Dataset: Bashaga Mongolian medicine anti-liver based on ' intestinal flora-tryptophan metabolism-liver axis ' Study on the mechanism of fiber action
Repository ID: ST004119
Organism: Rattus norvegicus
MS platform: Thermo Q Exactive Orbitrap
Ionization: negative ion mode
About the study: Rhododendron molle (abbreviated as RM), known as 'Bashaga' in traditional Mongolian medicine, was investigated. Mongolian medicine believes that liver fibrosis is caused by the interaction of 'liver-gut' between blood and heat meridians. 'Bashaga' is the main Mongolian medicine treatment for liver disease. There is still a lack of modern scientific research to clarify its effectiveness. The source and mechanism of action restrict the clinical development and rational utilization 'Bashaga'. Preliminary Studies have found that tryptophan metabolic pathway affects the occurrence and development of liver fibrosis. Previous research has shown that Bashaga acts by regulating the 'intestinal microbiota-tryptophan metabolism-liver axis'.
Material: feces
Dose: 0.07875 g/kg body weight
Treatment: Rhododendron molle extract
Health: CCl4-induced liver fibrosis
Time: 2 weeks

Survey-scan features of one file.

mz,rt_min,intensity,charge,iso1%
551.3012,8.07,6.5e4,-,-
405.3009,8.10,5.1e5,1,24
501.3223,8.10,5.0e5,1,27
433.3323,8.10,5.0e5,1,32
616.1579,8.10,3.9e5,1,39
576.3329,8.10,3.8e5,1,42
601.2472,8.10,3.1e5,-,-
469.3322,8.10,2.2e5,-,-
489.3223,8.10,1.4e5,1,43
591.2911,8.10,1.3e5,-,-
585.2745,8.10,1.1e5,-,-
605.2769,8.10,8.0e4,-,-
343.2490,8.10,7.9e4,-,-
441.1927,8.10,7.7e4,-,-
724.9096,8.10,7.4e4,-,-
699.9135,8.10,6.1e4,-,-
451.3066,8.10,6.0e4,-,-
618.2374,8.10,4.8e4,-,-
458.1834,8.10,4.5e4,-,-
609.2138,8.10,3.7e4,-,-
366.9399,8.10,3.3e4,-,-
176.0344,8.10,3.0e4,-,-
289.1810,8.14,4.7e5,-,-
219.8449,8.14,1.9e5,-,-
321.2105,8.14,1.3e5,-,-
215.8680,8.14,1.2e5,-,-
443.3166,8.14,1.1e5,-,-
725.3961,8.14,8.4e4,-,-
240.9017,8.14,5.3e4,-,-
655.3467,8.14,5.1e4,-,-
119.9063,8.14,3.5e4,-,-
242.8873,8.14,2.9e4,-,-
488.3465,8.14,2.8e4,-,-
221.1542,8.17,1.9e5,-,-
447.3481,8.17,1.5e5,-,-
125.8720,8.17,1.5e5,-,-
683.3851,8.17,5.4e4,-,-
639.3955,8.17,5.4e4,-,-
379.2158,8.17,5.2e4,-,-
425.2910,8.17,4.8e4,-,-
188.9323,8.17,4.7e4,-,-
453.2646,8.17,4.1e4,-,-
477.3048,8.17,3.0e4,-,-
509.2883,8.21,5.4e5,1,28
353.2697,8.21,3.8e5,1,22
461.3274,8.21,3.5e5,1,28
451.3432,8.21,3.3e5,-,-
369.1372,8.21,2.4e5,-,-
430.0537,8.21,1.8e5,-,-
335.2593,8.21,1.7e5,-,-
525.3224,8.21,1.7e5,-,-
582.1966,8.21,8.5e4,-,-
515.3044,8.21,6.3e4,-,-
584.1933,8.21,5.8e4,-,-
500.3128,8.21,3.8e4,-,-
329.2154,8.21,3.6e4,-,-
234.8553,8.21,3.2e4,-,-
243.1963,8.25,5.9e5,-,-
269.2121,8.25,2.3e5,-,-
418.2633,8.25,2.2e5,-,-
489.3585,8.25,1.5e5,1,33
623.4525,8.25,1.4e5,1,39
419.2802,8.25,1.1e5,-,-
341.2154,8.25,9.4e4,-,-
469.2968,8.25,8.3e4,-,-
485.2905,8.25,7.5e4,-,-
512.3072,8.25,6.0e4,-,-
319.2278,8.25,5.6e4,-,-
167.8358,8.25,5.2e4,-,-
225.8970,8.25,3.9e4,-,-
207.9306,8.25,3.3e4,-,-
163.0027,8.25,2.9e4,-,-
606.1928,8.28,2.0e5,-,-
445.3321,8.28,1.7e5,1,27
568.2179,8.28,1.6e5,-,-
583.3367,8.28,1.3e5,-,-
385.2365,8.28,1.2e5,-,-
163.9278,8.28,1.1e5,-,-
361.2386,8.28,1.1e5,-,-
503.3376,8.28,1.0e5,-,-
506.3582,8.28,1.0e5,-,-
136.9086,8.28,9.9e4,-,-
570.2144,8.28,8.4e4,-,-
169.8330,8.28,8.1e4,-,-
277.1443,8.28,8.0e4,-,-
532.9254,8.28,7.6e4,-,-
258.9158,8.28,7.5e4,-,-
144.9422,8.28,6.9e4,-,-
293.2486,8.28,6.6e4,-,-
199.8862,8.28,6.3e4,-,-
158.8457,8.28,6.1e4,-,-
192.9581,8.28,5.6e4,-,-
182.9186,8.28,5.2e4,-,-
468.2967,8.28,4.9e4,-,-
405.2646,8.28,4.3e4,-,-
155.8961,8.28,4.1e4,-,-
116.9314,8.28,4.0e4,-,-
529.3185,8.28,3.4e4,-,-
245.8945,8.32,4.6e5,-,-
417.3010,8.32,3.4e5,1,29
698.9102,8.32,3.1e5,-,-
373.2383,8.32,2.8e5,-,-
437.3119,8.32,2.5e5,1,23
399.2540,8.32,2.0e5,-,-
561.3270,8.32,1.7e5,-,-
612.2076,8.32,1.4e5,-,-
222.8294,8.32,1.3e5,-,-
377.2699,8.32,1.2e5,-,-
448.3027,8.32,1.2e5,-,-
493.3002,8.32,9.3e4,-,-
421.2955,8.32,8.9e4,-,-
265.2172,8.32,8.8e4,-,-
465.3213,8.32,7.9e4,-,-
218.8759,8.32,7.7e4,-,-
655.4784,8.32,7.1e4,1,36
226.9088,8.32,6.2e4,-,-
209.8332,8.32,6.1e4,-,-
213.8825,8.32,5.9e4,-,-
232.8583,8.32,5.7e4,-,-
128.8768,8.32,5.3e4,-,-
161.8488,8.32,5.0e4,-,-
478.3267,8.32,4.8e4,-,-
226.8007,8.32,4.3e4,-,-
619.4206,8.32,3.9e4,-,-
492.1089,8.32,3.9e4,-,-
229.9157,8.32,3.9e4,-,-
539.3033,8.32,3.8e4,-,-
163.9125,8.32,3.3e4,-,-
734.5024,8.32,3.1e4,-,-
472.8336,8.32,3.0e4,-,-
524.3356,8.35,2.3e5,-,-
293.2123,8.35,2.1e5,-,-
205.8391,8.35,1.8e5,-,-
207.8361,8.35,1.7e5,-,-
247.1700,8.35,1.6e5,-,-
526.3521,8.35,1.2e5,-,-
700.9075,8.35,9.7e4,-,-
521.2936,8.35,9.5e4,-,-
521.3481,8.35,8.9e4,-,-
596.3930,8.35,7.5e4,-,-
247.8921,8.35,6.4e4,-,-
163.8459,8.35,5.7e4,-,-
416.2836,8.35,4.8e4,-,-
407.2802,8.35,4.3e4,-,-
726.9060,8.35,2.9e4,-,-
220.8726,8.35,2.7e4,-,-
375.2539,8.39,5.9e5,1,22
495.3149,8.39,1.3e5,-,-
216.8803,8.39,1.2e5,-,-
534.9228,8.39,2.8e4,-,-
471.3478,8.43,3.3e5,-,-
511.3047,8.43,2.2e5,-,-
432.1370,8.43,2.0e5,-,-
551.3950,8.43,6.9e4,-,-
469.2579,8.43,4.9e4,-,-
317.2139,8.43,4.2e4,-,-
121.9428,8.43,3.3e4,-,-
616.1582,8.46,3.2e5,-,-
463.3432,8.46,3.0e5,1,29
465.1563,8.46,2.6e5,1,18
297.2293,8.46,2.5e5,-,-
618.1542,8.46,2.4e5,-,-
153.8675,8.46,2.4e5,-,-
439.2158,8.46,2.2e5,-,-
593.3152,8.46,2.2e5,1,29
466.2933,8.46,2.0e5,1,40
155.8645,8.46,1.7e5,-,-
501.3216,8.46,1.6e5,1,42
333.2203,8.46,1.2e5,-,-
396.1607,8.46,1.2e5,-,-
297.2659,8.46,1.2e5,-,-
389.2697,8.46,1.1e5,-,-
331.2306,8.46,1.0e5,-,-
457.2961,8.46,1.0e5,-,-
495.1896,8.46,8.0e4,-,-
401.1638,8.46,7.8e4,-,-
565.0805,8.46,7.7e4,-,-
763.5355,8.46,6.0e4,-,-
389.9213,8.46,4.5e4,-,-
416.1428,8.50,5.7e5,1,30
458.0851,8.50,5.2e5,1,22
433.2180,8.50,2.8e5,1,21
429.3007,8.50,2.6e5,1,32
607.3308,8.50,2.5e5,1,58
482.1459,8.50,2.4e5,1,34
536.1316,8.50,2.0e5,1,24
427.2011,8.50,1.9e5,-,-
439.2856,8.50,1.7e5,-,-
255.1963,8.50,1.6e5,-,-
381.2049,8.50,1.5e5,-,-
426.1019,8.50,1.5e5,-,-
414.1583,8.50,1.4e5,-,-
462.0789,8.50,1.4e5,-,-
494.1894,8.50,1.4e5,-,-
475.2155,8.50,1.3e5,-,-
497.0934,8.50,1.3e5,-,-
649.4127,8.50,1.3e5,-,-
445.1741,8.50,1.1e5,-,-
438.1715,8.50,1.1e5,-,-
387.1394,8.50,1.1e5,-,-
440.1503,8.50,1.1e5,-,-
177.8439,8.50,1.0e5,-,-
343.2300,8.50,8.9e4,-,-
395.1733,8.50,8.9e4,-,-
479.1545,8.50,8.2e4,-,-
420.1131,8.50,7.1e4,-,-
543.0987,8.50,6.7e4,-,-
329.2155,8.50,5.4e4,-,-
464.3143,8.50,5.0e4,-,-
411.3480,8.50,5.0e4,-,-
601.4107,8.53,3.6e5,1,37
473.3273,8.53,2.6e5,1,28
449.1270,8.53,1.4e5,-,-
442.1657,8.53,1.0e5,-,-
426.1716,8.53,9.8e4,-,-
491.3741,8.53,6.8e4,-,-
398.2910,8.53,6.7e4,-,-
434.1338,8.53,6.5e4,-,-
481.2601,8.53,6.4e4,-,-
433.1406,8.53,6.1e4,-,-
535.2740,8.53,5.9e4,-,-
671.5253,8.53,4.9e4,-,-
281.1581,8.57,4.3e5,-,-
451.3430,8.57,2.9e5,1,36
267.1426,8.57,2.3e5,-,-
444.3119,8.57,1.9e5,1,32
461.3639,8.57,1.7e5,1,42
474.3579,8.57,1.2e5,-,-
489.3221,8.57,9.2e4,-,-
321.2436,8.57,6.3e4,-,-
495.3689,8.57,6.0e4,-,-
529.3514,8.57,4.0e4,-,-
353.2004,8.57,3.6e4,-,-
467.2777,8.61,4.7e5,1,27
284.2231,8.61,3.7e5,-,-
285.2435,8.61,3.5e5,-,-
470.3122,8.61,3.0e5,1,35
532.1815,8.61,1.8e5,-,-
483.3116,8.61,1.8e5,-,-
443.2937,8.61,1.7e5,-,-
410.3275,8.61,1.6e5,-,-
512.3705,8.61,1.3e5,-,-
277.1444,8.61,1.1e5,-,-
453.3215,8.61,1.1e5,-,-
513.2891,8.61,1.0e5,-,-
398.3273,8.61,6.8e4,-,-
319.2279,8.61,6.4e4,-,-
345.2440,8.61,5.4e4,-,-
427.2154,8.61,5.1e4,-,-
331.2045,8.61,5.1e4,-,-
446.3357,8.61,4.8e4,-,-
709.4005,8.61,4.5e4,-,-
479.3204,8.61,3.4e4,-,-
598.2995,8.61,2.7e4,-,-
363.2753,8.64,5.1e5,1,23
401.2698,8.64,2.4e5,-,-
337.2384,8.64,1.4e5,-,-
235.9258,8.64,9.0e4,-,-
401.3020,8.64,7.8e4,-,-
419.3166,8.64,5.7e4,-,-
796.5388,8.64,5.6e4,-,-
507.2787,8.64,4.7e4,-,-
445.2947,8.64,4.4e4,-,-
549.3795,8.64,4.3e4,-,-
543.3339,8.64,3.8e4,-,-
479.2832,8.64,3.7e4,-,-
159.8591,8.64,3.0e4,-,-
841.2741,8.64,3.0e4,-,-
146.0236,8.64,2.8e4,-,-
525.3797,8.64,2.8e4,-,-
604.1948,8.68,4.1e5,1,32
568.2179,8.68,4.0e5,1,31
475.3277,8.68,3.2e5,-,-
554.3463,8.68,2.1e5,-,-
608.1885,8.68,1.3e5,-,-
157.8619,8.68,6.3e4,-,-
760.5175,8.68,5.5e4,1,38
535.3092,8.68,5.2e4,-,-
163.9125,8.68,3.9e4,-,-
622.4397,8.68,3.8e4,-,-
232.8584,8.68,3.4e4,-,-
494.1061,8.68,3.4e4,-,-
180.8392,8.68,2.9e4,-,-
231.9432,8.68,2.7e4,-,-
564.3329,8.71,2.5e5,1,39
441.3014,8.71,6.2e4,-,-
553.3735,8.71,5.2e4,-,-
409.2963,8.71,4.8e4,-,-
307.8559,8.71,3.6e4,-,-
275.9061,8.71,3.3e4,-,-
159.8858,8.71,2.9e4,-,-
197.9625,8.71,2.8e4,-,-
412.1922,8.71,2.8e4,-,-
116.9197,8.75,3.6e5,-,-
625.4683,8.75,1.8e5,-,-
389.2699,8.75,1.3e5,-,-
215.8680,8.75,1.1e5,-,-
129.9352,8.75,8.1e4,-,-
225.8969,8.75,5.9e4,-,-
384.3564,8.75,3.3e4,-,-
379.2858,8.75,2.9e4,-,-
180.9181,8.75,2.7e4,-,-
385.2749,8.79,5.3e5,-,-
243.1963,8.79,4.6e5,-,-
100.9323,8.79,4.5e5,-,-
173.9253,8.79,1.3e5,-,-
552.3677,8.79,8.2e4,-,-
217.8652,8.79,7.0e4,-,-
338.8592,8.79,4.0e4,-,-
215.0011,8.79,2.8e4,-,-
176.8361,8.79,2.7e4,-,-
517.3609,8.82,1.8e5,-,-
424.1558,8.82,1.1e5,-,-
414.1270,8.82,1.0e5,-,-
455.2416,8.82,1.0e5,-,-
482.3597,8.82,8.4e4,-,-
456.0696,8.82,6.1e4,-,-
305.1758,8.82,5.7e4,-,-
458.0664,8.82,5.4e4,-,-
487.3062,8.82,5.4e4,-,-
541.3180,8.82,5.0e4,-,-
165.8936,8.82,3.8e4,-,-
349.2748,8.86,5.7e5,-,-
450.2685,8.86,5.2e5,1,31
477.1949,8.86,4.2e5,-,-
445.2572,8.86,3.0e5,-,-
462.2477,8.86,2.2e5,-,-
525.3204,8.86,1.9e5,1,38
507.3171,8.86,1.8e5,-,-
395.1530,8.86,1.6e5,-,-
470.3121,8.86,1.3e5,-,-
443.2931,8.86,1.2e5,-,-
505.3535,8.86,1.1e5,1,35
605.4060,8.86,1.0e5,-,-
163.8964,8.86,7.9e4,-,-
437.3634,8.86,7.4e4,-,-
119.9063,8.86,5.7e4,-,-
296.2312,8.86,4.3e4,-,-
443.1583,8.86,4.3e4,-,-
267.9281,8.86,3.6e4,-,-
679.3518,8.86,3.6e4,-,-
191.1071,8.86,3.6e4,-,-
622.4086,8.86,3.6e4,-,-
519.3689,8.86,2.9e4,-,-
128.0342,8.86,2.8e4,-,-
471.3801,8.90,1.4e5,1,30
384.1610,8.90,9.8e4,-,-
627.4799,8.90,5.4e4,-,-
235.8436,8.90,3.3e4,-,-
222.8405,8.90,3.2e4,-,-
471.3479,8.93,5.7e5,1,34
431.3166,8.93,4.6e5,1,30
433.2960,8.93,4.1e5,1,26
398.3276,8.93,2.6e5,-,-
343.2310,8.93,1.7e5,1,20
554.3179,8.93,1.3e5,-,-
450.2989,8.93,1.2e5,1,33
491.3219,8.93,7.0e4,-,-
407.2804,8.93,6.2e4,-,-
374.1322,8.93,5.1e4,-,-
319.2281,8.93,5.1e4,-,-
605.3136,8.93,3.5e4,-,-
327.1269,8.93,3.3e4,-,-
260.9164,8.93,3.1e4,-,-
318.0695,8.97,3.3e5,-,-
480.3096,8.97,1.8e5,-,-
343.2488,8.97,7.9e4,-,-
495.2779,8.97,6.4e4,-,-
379.2159,8.97,5.1e4,-,-
194.9236,8.97,4.6e4,-,-
435.3118,8.97,3.5e4,-,-
328.9038,8.97,3.4e4,-,-
396.8913,8.97,3.1e4,-,-
323.2592,9.00,2.5e5,-,-
404.2807,9.00,2.1e5,-,-
446.3273,9.00,1.7e5,-,-
476.2782,9.00,1.4e5,-,-
325.1996,9.00,9.0e4,-,-
443.3163,9.00,8.9e4,-,-
515.0600,9.00,8.4e4,-,-
553.3169,9.00,8.2e4,-,-
621.4364,9.00,7.7e4,-,-
626.4716,9.00,7.4e4,-,-
394.8905,9.00,6.4e4,-,-
411.8810,9.00,4.9e4,-,-
316.9480,9.00,3.6e4,-,-
509.3286,9.00,3.3e4,-,-
590.2415,9.00,3.1e4,-,-
115.9234,9.00,3.1e4,-,-
312.8362,9.00,3.0e4,-,-
189.8503,9.00,2.8e4,-,-
265.9506,9.00,2.8e4,-,-
430.2995,9.04,2.3e5,-,-
488.3746,9.04,1.5e5,-,-
496.3752,9.04,1.3e5,-,-
580.3335,9.04,1.1e5,-,-
469.3320,9.04,9.1e4,-,-
326.9035,9.04,6.5e4,-,-
209.9184,9.04,5.6e4,-,-
527.3386,9.04,5.4e4,-,-
